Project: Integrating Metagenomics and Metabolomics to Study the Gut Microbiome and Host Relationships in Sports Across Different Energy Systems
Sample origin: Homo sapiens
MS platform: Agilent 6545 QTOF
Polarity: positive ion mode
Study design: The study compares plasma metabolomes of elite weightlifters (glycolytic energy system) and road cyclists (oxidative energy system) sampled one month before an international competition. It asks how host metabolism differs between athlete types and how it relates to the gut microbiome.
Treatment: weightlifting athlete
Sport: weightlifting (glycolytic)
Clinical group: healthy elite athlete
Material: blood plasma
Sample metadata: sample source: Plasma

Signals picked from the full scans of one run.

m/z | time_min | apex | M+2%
467.374 | 16.12 | 5.9e3 | -
823.535 | 16.12 | 5.0e3 | -
754.588 | 16.12 | 4.7e3 | -
656.495 | 16.12 | 4.5e3 | -
753.583 | 16.12 | 4.3e3 | -
823.640 | 16.12 | 4.1e3 | -
121.028 | 16.12 | 3.4e3 | -
823.604 | 16.12 | 2.8e3 | -
492.374 | 16.12 | 2.4e3 | -
829.681 | 16.12 | 2.3e3 | -
755.579 | 16.12 | 2.2e3 | -
533.457 | 16.12 | 2.2e3 | -
739.571 | 16.12 | 2.2e3 | -
817.649 | 16.12 | 2.2e3 | -
149.058 | 16.12 | 2.2e3 | -
749.548 | 16.12 | 2.0e3 | -
830.691 | 16.12 | 2.0e3 | -
854.700 | 16.12 | 1.7e3 | -
336.327 | 16.12 | 1.6e3 | -
826.626 | 16.12 | 1.5e3 | -
921.471 | 16.12 | 1.4e3 | -
793.557 | 16.14 | 7.3e3 | -
858.599 | 16.14 | 5.2e3 | -
447.347 | 16.14 | 5.1e3 | -
842.568 | 16.14 | 3.1e3 | -
726.611 | 16.14 | 3.0e3 | -
561.489 | 16.14 | 2.8e3 | -
846.633 | 16.14 | 2.1e3 | -
408.369 | 16.14 | 1.9e3 | -
477.394 | 16.15 | 2.5e3 | -
850.669 | 16.15 | 2.2e3 | -
536.165 | 16.15 | 2.1e3 | -
129.018 | 16.15 | 2.1e3 | -
750.543 | 16.17 | 3.3e3 | -
774.655 | 16.17 | 2.6e3 | -
757.677 | 16.17 | 1.7e3 | -
612.470 | 16.19 | 6.0e3 | -
405.373 | 16.19 | 5.1e3 | -
845.623 | 16.19 | 1.6e3 | -
119.086 | 16.19 | 1.6e3 | -
677.560 | 16.20 | 3.9e3 | -
823.512 | 16.20 | 3.3e3 | -
645.467 | 16.20 | 2.9e3 | -
716.556 | 16.20 | 2.3e3 | -
304.333 | 16.20 | 1.8e3 | -
478.330 | 16.20 | 1.8e3 | -
722.557 | 16.20 | 1.5e3 | -
535.400 | 16.22 | 5.3e3 | -
799.667 | 16.22 | 4.4e3 | -
800.611 | 16.22 | 4.4e3 | -
568.443 | 16.24 | 5.2e3 | -
263.237 | 16.24 | 4.2e3 | -
133.101 | 16.24 | 2.1e3 | -
749.558 | 16.24 | 1.9e3 | -
69.070 | 16.24 | 1.9e3 | -
587.456 | 16.24 | 1.8e3 | -
789.697 | 16.24 | 1.8e3 | -
831.617 | 16.24 | 1.7e3 | -
768.493 | 16.24 | 1.6e3 | -
763.649 | 16.24 | 1.5e3 | -
623.454 | 16.25 | 6.0e3 | -
828.606 | 16.25 | 5.4e3 | -
559.474 | 16.25 | 3.3e3 | -
95.086 | 16.25 | 2.7e3 | -
135.117 | 16.25 | 1.9e3 | -
293.175 | 16.25 | 1.8e3 | -
814.687 | 16.27 | 7.0e3 | -
798.612 | 16.27 | 5.8e3 | -
523.325 | 16.27 | 4.6e3 | -
590.454 | 16.27 | 3.8e3 | -
341.306 | 16.27 | 3.4e3 | -
823.597 | 16.27 | 1.9e3 | -
419.353 | 16.27 | 1.7e3 | -
520.425 | 16.29 | 2.9e3 | -
741.562 | 16.29 | 2.8e3 | -
815.577 | 16.29 | 2.1e3 | -
848.639 | 16.29 | 2.0e3 | -
97.101 | 16.29 | 2.0e3 | -
719.538 | 16.29 | 2.0e3 | -
523.436 | 16.30 | 8.1e3 | -
524.417 | 16.30 | 6.4e3 | -
309.280 | 16.30 | 4.5e3 | -
420.320 | 16.30 | 4.3e3 | -
541.448 | 16.30 | 2.6e3 | -
828.677 | 16.30 | 2.1e3 | -
616.462 | 16.30 | 2.1e3 | -
601.485 | 16.30 | 2.1e3 | -
576.471 | 16.30 | 2.0e3 | -
635.485 | 16.30 | 1.4e3 | -
742.623 | 16.32 | 3.4e3 | -
539.432 | 16.32 | 2.3e3 | -
177.112 | 16.32 | 2.3e3 | -
1001.285 | 16.32 | 1.4e3 | -
284.296 | 16.34 | 7.6e3 | -
594.483 | 16.34 | 2.4e3 | -
816.702 | 16.34 | 2.3e3 | -
864.505 | 16.34 | 1.3e3 | -
666.641 | 16.35 | 5.5e3 | -
642.630 | 16.35 | 4.5e3 | -
778.573 | 16.35 | 3.1e3 | -
